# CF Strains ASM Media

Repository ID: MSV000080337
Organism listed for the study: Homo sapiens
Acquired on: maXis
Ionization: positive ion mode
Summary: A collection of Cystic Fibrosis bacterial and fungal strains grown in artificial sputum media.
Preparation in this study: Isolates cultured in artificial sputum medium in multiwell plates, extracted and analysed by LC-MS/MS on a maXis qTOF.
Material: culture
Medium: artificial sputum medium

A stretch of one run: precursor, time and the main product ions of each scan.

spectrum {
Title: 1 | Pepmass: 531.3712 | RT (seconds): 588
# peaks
mass=119.088;height=13
mass=197.153;height=14
mass=202.108;height=12
mass=249.060;height=13
mass=250.068;height=13
mass=267.081;height=13
mass=305.128;height=36
mass=345.169;height=12
mass=361.192;height=100
mass=361.238;height=12
mass=362.192;height=19
mass=391.756;height=14
mass=402.218;height=13
mass=414.261;height=17
mass=417.257;height=41
mass=457.283;height=12
mass=508.347;height=12
mass=528.550;height=13
}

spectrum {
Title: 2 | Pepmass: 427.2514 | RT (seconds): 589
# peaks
mass=164.985;height=99
mass=165.986;height=22
mass=179.002;height=84
mass=180.002;height=40
mass=180.982;height=34
mass=182.985;height=19
mass=194.996;height=100
mass=197.010;height=34
mass=198.996;height=19
mass=210.993;height=38
mass=213.009;height=30
mass=214.985;height=17
mass=229.002;height=29
mass=247.014;height=17
mass=248.011;height=18
mass=248.063;height=16
mass=279.092;height=20
mass=427.252;height=30
}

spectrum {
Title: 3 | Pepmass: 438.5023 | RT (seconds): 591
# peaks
mass=109.067;height=14
mass=144.002;height=14
mass=149.020;height=11
mass=155.037;height=12
mass=157.987;height=14
mass=161.143;height=17
mass=182.088;height=12
mass=195.096;height=12
mass=213.169;height=13
mass=221.145;height=16
mass=270.312;height=19
mass=294.323;height=12
mass=296.338;height=13
mass=299.133;height=14
mass=377.173;height=13
mass=394.307;height=19
mass=436.979;height=13
mass=438.503;height=100
}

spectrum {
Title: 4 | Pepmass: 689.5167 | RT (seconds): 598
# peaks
mass=118.110;height=8
mass=123.049;height=9
mass=173.119;height=8
mass=184.076;height=16
mass=187.095;height=8
mass=282.284;height=8
mass=287.312;height=9
mass=386.362;height=8
mass=392.375;height=7
mass=421.127;height=8
mass=446.794;height=7
mass=547.389;height=8
mass=684.830;height=8
mass=686.435;height=16
mass=686.802;height=8
mass=686.856;height=8
mass=687.558;height=13
mass=689.519;height=100
}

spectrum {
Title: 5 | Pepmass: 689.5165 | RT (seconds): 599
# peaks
mass=95.086;height=12
mass=109.096;height=8
mass=110.104;height=9
mass=123.119;height=12
mass=125.097;height=8
mass=127.968;height=9
mass=151.149;height=7
mass=255.136;height=7
mass=260.842;height=7
mass=367.267;height=10
mass=461.386;height=7
mass=495.128;height=7
mass=517.364;height=8
mass=551.518;height=9
mass=573.358;height=10
mass=686.438;height=11
mass=687.469;height=15
mass=689.518;height=100
}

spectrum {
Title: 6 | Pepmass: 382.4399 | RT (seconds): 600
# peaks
mass=124.999;height=16
mass=132.109;height=13
mass=161.130;height=17
mass=165.055;height=16
mass=173.119;height=19
mass=183.020;height=16
mass=184.081;height=24
mass=202.122;height=15
mass=227.207;height=11
mass=260.190;height=12
mass=265.275;height=12
mass=269.109;height=15
mass=281.960;height=13
mass=288.202;height=15
mass=303.315;height=11
mass=322.344;height=12
mass=323.326;height=17
mass=382.440;height=100
}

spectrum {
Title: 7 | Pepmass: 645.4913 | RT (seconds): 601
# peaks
mass=89.061;height=7
mass=115.079;height=8
mass=153.132;height=7
mass=155.032;height=8
mass=159.118;height=6
mass=189.134;height=6
mass=207.119;height=7
mass=264.270;height=17
mass=269.236;height=7
mass=404.272;height=7
mass=425.397;height=7
mass=429.271;height=7
mass=431.110;height=7
mass=504.402;height=8
mass=603.458;height=6
mass=604.469;height=9
mass=627.670;height=7
mass=645.491;height=100
}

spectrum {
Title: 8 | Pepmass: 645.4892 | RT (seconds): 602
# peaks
mass=112.075;height=11
mass=115.077;height=15
mass=119.088;height=15
mass=144.004;height=12
mass=184.077;height=14
mass=240.243;height=13
mass=264.275;height=11
mass=266.240;height=13
mass=273.214;height=11
mass=299.054;height=11
mass=331.136;height=13
mass=375.345;height=13
mass=475.450;height=12
mass=496.266;height=11
mass=569.419;height=12
mass=627.424;height=14
mass=643.516;height=12
mass=645.496;height=100
}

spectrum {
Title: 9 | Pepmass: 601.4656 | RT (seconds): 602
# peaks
mass=83.083;height=10
mass=133.084;height=9
mass=162.045;height=9
mass=170.124;height=11
mass=179.120;height=10
mass=258.820;height=9
mass=270.297;height=8
mass=361.375;height=9
mass=373.272;height=10
mass=444.423;height=8
mass=471.138;height=9
mass=473.311;height=8
mass=486.435;height=8
mass=499.366;height=8
mass=553.429;height=9
mass=579.251;height=10
mass=597.622;height=8
mass=601.466;height=100
}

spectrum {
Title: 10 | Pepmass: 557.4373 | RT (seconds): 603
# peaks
mass=115.073;height=9
mass=133.084;height=9
mass=199.174;height=8
mass=251.038;height=7
mass=300.338;height=8
mass=311.035;height=8
mass=411.672;height=7
mass=431.235;height=8
mass=471.298;height=8
mass=487.423;height=7
mass=509.563;height=9
mass=513.384;height=11
mass=516.388;height=7
mass=525.417;height=8
mass=530.184;height=7
mass=533.554;height=11
mass=555.416;height=17
mass=557.439;height=100
}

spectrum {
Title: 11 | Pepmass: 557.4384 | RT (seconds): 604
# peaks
mass=95.062;height=7
mass=132.105;height=6
mass=135.142;height=7
mass=145.089;height=8
mass=149.130;height=6
mass=253.213;height=6
mass=263.236;height=7
mass=281.333;height=6
mass=284.267;height=7
mass=364.814;height=7
mass=402.309;height=7
mass=402.919;height=8
mass=421.229;height=7
mass=467.272;height=6
mass=536.754;height=7
mass=555.287;height=6
mass=555.423;height=6
mass=557.437;height=100
}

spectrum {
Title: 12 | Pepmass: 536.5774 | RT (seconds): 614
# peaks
mass=102.091;height=7
mass=132.105;height=5
mass=200.143;height=5
mass=208.884;height=6
mass=257.141;height=5
mass=265.068;height=6
mass=281.296;height=10
mass=282.282;height=25
mass=283.283;height=6
mass=284.296;height=25
mass=299.302;height=6
mass=300.317;height=5
mass=306.279;height=5
mass=493.547;height=5
mass=497.015;height=5
mass=500.749;height=5
mass=533.438;height=8
mass=536.577;height=100
}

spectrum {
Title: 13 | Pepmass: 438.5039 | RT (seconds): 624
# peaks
mass=149.023;height=8
mass=151.029;height=10
mass=180.996;height=10
mass=186.219;height=10
mass=212.239;height=15
mass=215.261;height=12
mass=230.009;height=17
mass=242.288;height=9
mass=306.383;height=8
mass=315.204;height=9
mass=321.916;height=14
mass=347.307;height=17
mass=356.161;height=15
mass=358.253;height=10
mass=374.226;height=9
mass=395.326;height=9
mass=421.377;height=8
mass=438.501;height=100
}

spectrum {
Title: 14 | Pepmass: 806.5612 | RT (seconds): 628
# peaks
mass=70.058;height=14
mass=104.134;height=14
mass=146.983;height=33
mass=147.016;height=13
mass=177.001;height=14
mass=184.074;height=100
mass=185.077;height=21
mass=193.124;height=14
mass=283.994;height=16
mass=303.962;height=13
mass=624.502;height=13
mass=689.633;height=23
mass=720.494;height=16
mass=745.485;height=13
mass=747.481;height=16
mass=748.499;height=19
mass=804.563;height=17
mass=806.556;height=20
}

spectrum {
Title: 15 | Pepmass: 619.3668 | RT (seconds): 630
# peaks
mass=174.999;height=36
mass=184.089;height=36
mass=192.043;height=30
mass=251.089;height=32
mass=264.267;height=47
mass=335.349;height=30
mass=515.346;height=30
mass=516.303;height=33
mass=524.133;height=30
mass=540.003;height=52
mass=558.018;height=32
mass=559.515;height=67
mass=564.587;height=32
mass=573.385;height=41
mass=615.477;height=30
mass=616.585;height=81
mass=617.519;height=51
mass=619.365;height=100
}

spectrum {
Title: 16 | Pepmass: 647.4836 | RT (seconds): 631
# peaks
mass=107.088;height=21
mass=118.099;height=16
mass=138.035;height=16
mass=163.117;height=13
mass=167.143;height=13
mass=262.254;height=36
mass=264.269;height=31
mass=283.290;height=17
mass=294.978;height=14
mass=351.196;height=13
mass=376.363;height=14
mass=408.360;height=14
mass=460.418;height=14
mass=476.291;height=13
mass=558.012;height=13
mass=589.096;height=13
mass=645.533;height=13
mass=647.485;height=100
}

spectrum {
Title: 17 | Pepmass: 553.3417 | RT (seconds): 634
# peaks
mass=133.084;height=13
mass=178.169;height=15
mass=202.122;height=14
mass=241.268;height=20
mass=254.825;height=15
mass=267.279;height=13
mass=283.317;height=13
mass=285.812;height=13
mass=368.384;height=14
mass=441.224;height=23
mass=442.215;height=20
mass=497.277;height=89
mass=497.318;height=21
mass=498.292;height=16
mass=534.562;height=15
mass=550.630;height=100
mass=551.515;height=15
mass=551.633;height=32
}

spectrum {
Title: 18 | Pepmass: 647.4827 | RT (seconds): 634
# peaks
mass=147.078;height=16
mass=163.145;height=17
mass=262.249;height=19
mass=264.268;height=32
mass=265.274;height=18
mass=277.210;height=16
mass=282.275;height=18
mass=313.279;height=17
mass=334.236;height=16
mass=335.220;height=26
mass=476.181;height=29
mass=583.469;height=15
mass=587.560;height=28
mass=588.554;height=16
mass=645.361;height=35
mass=645.466;height=30
mass=645.550;height=22
mass=647.486;height=100
}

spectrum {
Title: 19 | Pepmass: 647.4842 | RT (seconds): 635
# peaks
mass=95.088;height=23
mass=121.059;height=14
mass=216.143;height=14
mass=252.265;height=14
mass=262.255;height=16
mass=265.279;height=15
mass=314.286;height=17
mass=329.290;height=14
mass=335.220;height=14
mass=389.229;height=16
mass=515.463;height=16
mass=532.379;height=18
mass=545.828;height=16
mass=554.879;height=17
mass=574.058;height=14
mass=645.365;height=26
mass=645.467;height=40
mass=647.482;height=100
}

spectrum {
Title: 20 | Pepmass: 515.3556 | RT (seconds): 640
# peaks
mass=137.130;height=14
mass=211.096;height=10
mass=242.284;height=12
mass=270.327;height=17
mass=283.262;height=10
mass=303.301;height=12
mass=348.140;height=15
mass=363.350;height=15
mass=364.787;height=10
mass=369.228;height=14
mass=370.355;height=10
mass=419.229;height=11
mass=427.262;height=10
mass=469.328;height=10
mass=496.363;height=12
mass=512.560;height=10
mass=513.416;height=20
mass=515.353;height=100
}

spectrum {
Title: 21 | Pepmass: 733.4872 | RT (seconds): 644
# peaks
mass=99.082;height=16
mass=111.951;height=16
mass=153.051;height=14
mass=157.123;height=26
mass=177.114;height=14
mass=184.074;height=100
mass=184.111;height=16
mass=207.143;height=13
mass=217.926;height=13
mass=233.194;height=13
mass=235.171;height=12
mass=295.852;height=12
mass=327.194;height=12
mass=424.774;height=14
mass=615.496;height=37
mass=619.530;height=14
mass=730.507;height=15
mass=733.488;height=15
}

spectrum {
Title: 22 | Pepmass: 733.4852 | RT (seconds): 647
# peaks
mass=157.124;height=58
mass=158.127;height=32
mass=177.120;height=18
mass=184.074;height=100
mass=206.138;height=38
mass=235.159;height=23
mass=475.281;height=16
mass=528.359;height=16
mass=563.835;height=18
mass=591.535;height=16
mass=617.528;height=17
mass=619.536;height=19
mass=693.717;height=18
mass=695.299;height=18
mass=719.475;height=17
mass=730.503;height=27
mass=731.612;height=19
mass=733.488;height=62
}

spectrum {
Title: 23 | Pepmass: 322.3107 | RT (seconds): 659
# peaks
mass=110.063;height=31
mass=111.065;height=10
mass=112.071;height=8
mass=123.115;height=7
mass=165.088;height=9
mass=166.116;height=6
mass=180.137;height=5
mass=184.899;height=6
mass=199.098;height=9
mass=205.157;height=8
mass=223.067;height=7
mass=278.243;height=8
mass=303.144;height=10
mass=320.354;height=6
mass=322.309;height=100
}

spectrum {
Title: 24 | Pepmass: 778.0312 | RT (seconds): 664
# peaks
mass=157.121;height=42
mass=158.131;height=55
mass=184.073;height=100
mass=207.149;height=56
mass=215.162;height=43
mass=222.122;height=51
mass=295.200;height=43
mass=319.211;height=48
mass=362.744;height=46
mass=443.288;height=44
mass=524.304;height=40
mass=537.523;height=40
mass=590.495;height=43
mass=597.471;height=39
mass=721.472;height=57
mass=722.503;height=68
mass=723.519;height=60
mass=776.525;height=62
}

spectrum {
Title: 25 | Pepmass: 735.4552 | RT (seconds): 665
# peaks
mass=59.908;height=11
mass=123.120;height=10
mass=142.907;height=12
mass=181.062;height=12
mass=184.074;height=100
mass=223.204;height=10
mass=242.278;height=11
mass=252.265;height=11
mass=437.237;height=10
mass=441.324;height=11
mass=577.530;height=12
mass=590.513;height=12
mass=597.489;height=16
mass=598.490;height=10
mass=618.572;height=12
mass=620.537;height=13
mass=622.544;height=13
mass=735.450;height=50
}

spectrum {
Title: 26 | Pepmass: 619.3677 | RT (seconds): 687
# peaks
mass=183.060;height=14
mass=196.106;height=14
mass=219.001;height=16
mass=229.196;height=14
mass=235.132;height=15
mass=250.254;height=15
mass=252.129;height=16
mass=256.828;height=15
mass=329.236;height=14
mass=351.218;height=14
mass=427.343;height=16
mass=540.000;height=15
mass=559.516;height=15
mass=573.370;height=18
mass=616.582;height=17
mass=617.513;height=15
mass=617.576;height=15
mass=619.372;height=100
}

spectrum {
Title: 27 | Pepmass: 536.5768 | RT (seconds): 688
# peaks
mass=147.069;height=9
mass=149.049;height=10
mass=215.220;height=8
mass=225.046;height=7
mass=262.251;height=17
mass=266.020;height=8
mass=281.051;height=11
mass=281.293;height=12
mass=282.280;height=38
mass=284.197;height=8
mass=284.294;height=12
mass=299.062;height=20
mass=300.110;height=9
mass=326.331;height=9
mass=436.305;height=8
mass=492.550;height=10
mass=534.560;height=18
mass=536.576;height=100
}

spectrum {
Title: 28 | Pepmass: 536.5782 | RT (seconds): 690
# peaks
mass=102.093;height=11
mass=115.968;height=9
mass=119.012;height=14
mass=120.123;height=10
mass=121.861;height=11
mass=149.043;height=10
mass=176.069;height=9
mass=254.288;height=15
mass=281.299;height=14
mass=282.279;height=38
mass=284.296;height=14
mass=299.064;height=10
mass=299.306;height=15
mass=334.803;height=9
mass=343.050;height=11
mass=419.868;height=9
mass=424.807;height=9
mass=536.577;height=100
}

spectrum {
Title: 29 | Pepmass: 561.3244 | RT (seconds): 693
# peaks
mass=122.987;height=17
mass=158.119;height=14
mass=190.971;height=14
mass=196.864;height=14
mass=259.115;height=15
mass=280.307;height=16
mass=305.080;height=16
mass=310.321;height=15
mass=389.193;height=16
mass=494.280;height=13
mass=515.325;height=13
mass=525.281;height=14
mass=558.511;height=12
mass=559.385;height=47
mass=559.441;height=12
mass=559.515;height=100
mass=559.600;height=13
mass=561.326;height=64
}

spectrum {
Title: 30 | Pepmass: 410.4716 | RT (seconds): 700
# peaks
mass=90.978;height=15
mass=95.088;height=12
mass=102.091;height=8
mass=149.139;height=10
mass=168.080;height=11
mass=194.093;height=10
mass=284.293;height=10
mass=293.082;height=8
mass=335.178;height=6
mass=372.171;height=13
mass=380.291;height=8
mass=408.348;height=11
mass=410.472;height=100
}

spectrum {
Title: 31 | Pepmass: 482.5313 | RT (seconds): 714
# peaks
mass=90.979;height=10
mass=187.096;height=12
mass=215.256;height=12
mass=228.261;height=10
mass=254.289;height=33
mass=258.279;height=22
mass=268.295;height=11
mass=283.325;height=11
mass=301.204;height=11
mass=310.363;height=14
mass=435.232;height=13
mass=461.546;height=12
mass=464.515;height=10
mass=464.524;height=9
mass=466.213;height=12
mass=479.300;height=12
mass=480.552;height=100
mass=482.529;height=39
}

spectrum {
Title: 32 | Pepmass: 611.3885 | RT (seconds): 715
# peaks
mass=96.920;height=14
mass=153.052;height=15
mass=195.150;height=16
mass=203.126;height=17
mass=274.174;height=14
mass=283.324;height=16
mass=309.320;height=16
mass=313.281;height=13
mass=336.293;height=13
mass=405.978;height=14
mass=476.401;height=13
mass=479.029;height=12
mass=607.691;height=14
mass=608.425;height=99
mass=608.528;height=15
mass=609.340;height=100
mass=609.418;height=43
mass=611.387;height=19
}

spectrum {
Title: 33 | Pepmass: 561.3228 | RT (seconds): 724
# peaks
mass=80.950;height=14
mass=143.106;height=15
mass=175.028;height=9
mass=177.011;height=12
mass=184.886;height=10
mass=191.064;height=9
mass=216.918;height=12
mass=224.864;height=10
mass=230.081;height=14
mass=281.291;height=10
mass=380.372;height=11
mass=393.218;height=9
mass=515.332;height=16
mass=558.058;height=13
mass=558.359;height=11
mass=559.379;height=60
mass=559.518;height=63
mass=561.322;height=100
}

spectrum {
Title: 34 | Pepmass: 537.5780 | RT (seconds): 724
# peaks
mass=95.086;height=21
mass=107.968;height=23
mass=186.826;height=24
mass=236.224;height=26
mass=256.261;height=23
mass=282.280;height=54
mass=282.322;height=54
mass=283.325;height=22
mass=285.316;height=27
mass=286.306;height=21
mass=297.818;height=22
mass=311.287;height=22
mass=356.310;height=21
mass=376.208;height=22
mass=469.100;height=23
mass=492.537;height=44
mass=534.434;height=25
mass=537.573;height=100
}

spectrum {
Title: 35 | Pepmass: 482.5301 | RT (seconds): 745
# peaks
mass=124.086;height=20
mass=146.985;height=18
mass=176.919;height=15
mass=179.882;height=13
mass=179.976;height=16
mass=197.123;height=16
mass=212.193;height=14
mass=226.250;height=13
mass=242.282;height=15
mass=254.280;height=19
mass=255.019;height=14
mass=255.289;height=17
mass=282.316;height=13
mass=282.322;height=20
mass=283.260;height=24
mass=465.521;height=14
mass=480.552;height=61
mass=482.531;height=100
}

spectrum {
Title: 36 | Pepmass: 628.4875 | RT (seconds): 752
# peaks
mass=148.069;height=9
mass=217.123;height=11
mass=232.992;height=10
mass=264.244;height=14
mass=270.249;height=11
mass=284.272;height=9
mass=310.129;height=11
mass=313.273;height=10
mass=456.996;height=11
mass=509.677;height=10
mass=520.577;height=10
mass=560.501;height=100
mass=561.502;height=45
mass=586.533;height=10
mass=625.585;height=10
mass=626.410;height=11
mass=626.649;height=12
mass=626.863;height=9
}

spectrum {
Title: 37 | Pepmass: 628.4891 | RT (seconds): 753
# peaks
mass=159.111;height=10
mass=162.056;height=11
mass=286.990;height=10
mass=299.172;height=11
mass=311.285;height=11
mass=331.028;height=10
mass=343.218;height=10
mass=391.031;height=10
mass=416.511;height=13
mass=471.273;height=10
mass=521.587;height=14
mass=538.484;height=10
mass=560.501;height=100
mass=560.632;height=12
mass=560.796;height=12
mass=561.503;height=77
mass=562.507;height=24
mass=626.564;height=11
}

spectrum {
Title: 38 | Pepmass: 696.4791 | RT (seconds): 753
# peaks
mass=163.100;height=11
mass=323.230;height=14
mass=417.238;height=10
mass=454.208;height=10
mass=473.282;height=12
mass=494.568;height=13
mass=522.597;height=10
mass=560.501;height=100
mass=561.505;height=40
mass=562.506;height=15
mass=562.554;height=12
mass=563.506;height=10
mass=601.528;height=14
mass=603.592;height=10
mass=694.430;height=10
mass=694.578;height=14
mass=694.632;height=16
mass=694.735;height=13
}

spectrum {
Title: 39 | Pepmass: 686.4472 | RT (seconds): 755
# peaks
mass=177.110;height=9
mass=180.090;height=10
mass=199.076;height=10
mass=270.955;height=10
mass=272.151;height=8
mass=283.264;height=6
mass=308.150;height=8
mass=317.211;height=6
mass=366.986;height=8
mass=369.366;height=7
mass=554.281;height=8
mass=556.567;height=9
mass=557.027;height=7
mass=560.502;height=100
mass=561.501;height=27
mass=561.575;height=8
mass=562.531;height=7
mass=629.563;height=9
}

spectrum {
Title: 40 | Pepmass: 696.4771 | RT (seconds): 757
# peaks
mass=87.047;height=25
mass=117.095;height=12
mass=157.129;height=10
mass=192.088;height=9
mass=262.174;height=9
mass=266.297;height=10
mass=335.136;height=9
mass=337.118;height=12
mass=342.781;height=11
mass=366.191;height=10
mass=417.250;height=10
mass=548.574;height=10
mass=560.502;height=100
mass=561.506;height=34
mass=562.501;height=19
mass=691.518;height=13
mass=694.535;height=10
mass=694.634;height=14
}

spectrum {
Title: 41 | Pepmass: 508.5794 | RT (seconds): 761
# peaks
mass=97.101;height=8
mass=102.091;height=9
mass=107.088;height=10
mass=123.047;height=9
mass=176.903;height=8
mass=249.158;height=8
mass=254.287;height=15
mass=256.264;height=11
mass=258.279;height=8
mass=287.178;height=8
mass=340.374;height=8
mass=371.156;height=8
mass=451.087;height=8
mass=464.515;height=10
mass=505.203;height=10
mass=506.280;height=8
mass=506.580;height=10
mass=508.579;height=100
}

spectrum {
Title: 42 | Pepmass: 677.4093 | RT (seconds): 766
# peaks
mass=109.099;height=12
mass=135.971;height=12
mass=175.013;height=12
mass=204.987;height=14
mass=283.262;height=13
mass=379.931;height=11
mass=384.341;height=12
mass=433.835;height=12
mass=497.210;height=12
mass=551.333;height=18
mass=560.502;height=16
mass=588.016;height=17
mass=592.958;height=15
mass=607.313;height=13
mass=607.404;height=19
mass=631.404;height=13
mass=664.458;height=13
mass=677.410;height=100
}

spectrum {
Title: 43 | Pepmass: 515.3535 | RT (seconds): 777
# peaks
mass=162.065;height=13
mass=186.986;height=10
mass=257.267;height=13
mass=266.292;height=10
mass=274.799;height=10
mass=283.263;height=14
mass=285.146;height=8
mass=291.254;height=8
mass=381.796;height=12
mass=391.249;height=15
mass=397.811;height=11
mass=452.695;height=9
mass=469.319;height=13
mass=470.326;height=16
mass=473.262;height=15
mass=512.523;height=8
mass=513.342;height=13
mass=515.354;height=100
}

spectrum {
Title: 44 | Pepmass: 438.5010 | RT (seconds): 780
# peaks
mass=158.972;height=10
mass=170.191;height=8
mass=176.060;height=12
mass=207.805;height=6
mass=214.259;height=7
mass=245.264;height=7
mass=245.955;height=10
mass=275.710;height=9
mass=283.193;height=8
mass=284.291;height=11
mass=349.086;height=8
mass=355.372;height=11
mass=357.139;height=11
mass=366.147;height=7
mass=382.414;height=8
mass=438.503;height=100
}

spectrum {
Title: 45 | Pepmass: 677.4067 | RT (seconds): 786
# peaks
mass=264.270;height=7
mass=283.257;height=11
mass=439.203;height=13
mass=475.694;height=6
mass=495.202;height=7
mass=495.267;height=73
mass=496.272;height=12
mass=496.311;height=7
mass=551.329;height=100
mass=552.332;height=18
mass=607.390;height=87
mass=608.391;height=33
mass=621.013;height=6
mass=631.405;height=10
mass=663.453;height=48
mass=664.458;height=19
mass=674.646;height=9
mass=677.407;height=17
}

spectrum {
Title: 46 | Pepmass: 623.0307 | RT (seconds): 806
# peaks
mass=96.094;height=24
mass=231.930;height=28
mass=270.986;height=29
mass=291.095;height=27
mass=311.951;height=24
mass=312.945;height=26
mass=349.261;height=26
mass=398.720;height=25
mass=415.805;height=25
mass=415.970;height=35
mass=419.257;height=24
mass=476.005;height=26
mass=479.316;height=25
mass=497.218;height=27
mass=521.782;height=35
mass=540.009;height=100
mass=558.020;height=25
mass=623.031;height=99
}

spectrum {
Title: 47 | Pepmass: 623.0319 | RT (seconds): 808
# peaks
mass=103.992;height=25
mass=243.881;height=19
mass=250.928;height=19
mass=264.961;height=19
mass=272.941;height=18
mass=289.944;height=44
mass=393.971;height=31
mass=436.003;height=19
mass=455.993;height=20
mass=472.793;height=27
mass=475.991;height=44
mass=477.979;height=48
mass=496.213;height=20
mass=514.226;height=20
mass=540.004;height=100
mass=558.021;height=25
mass=620.700;height=19
mass=623.032;height=67
}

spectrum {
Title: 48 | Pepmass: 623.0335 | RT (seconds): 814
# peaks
mass=228.952;height=23
mass=268.933;height=23
mass=270.981;height=22
mass=282.885;height=38
mass=309.960;height=22
mass=353.955;height=28
mass=420.161;height=22
mass=455.990;height=22
mass=460.247;height=26
mass=468.364;height=24
mass=475.982;height=37
mass=477.983;height=38
mass=488.722;height=23
mass=540.011;height=60
mass=541.026;height=37
mass=558.016;height=39
mass=574.191;height=21
mass=623.034;height=100
}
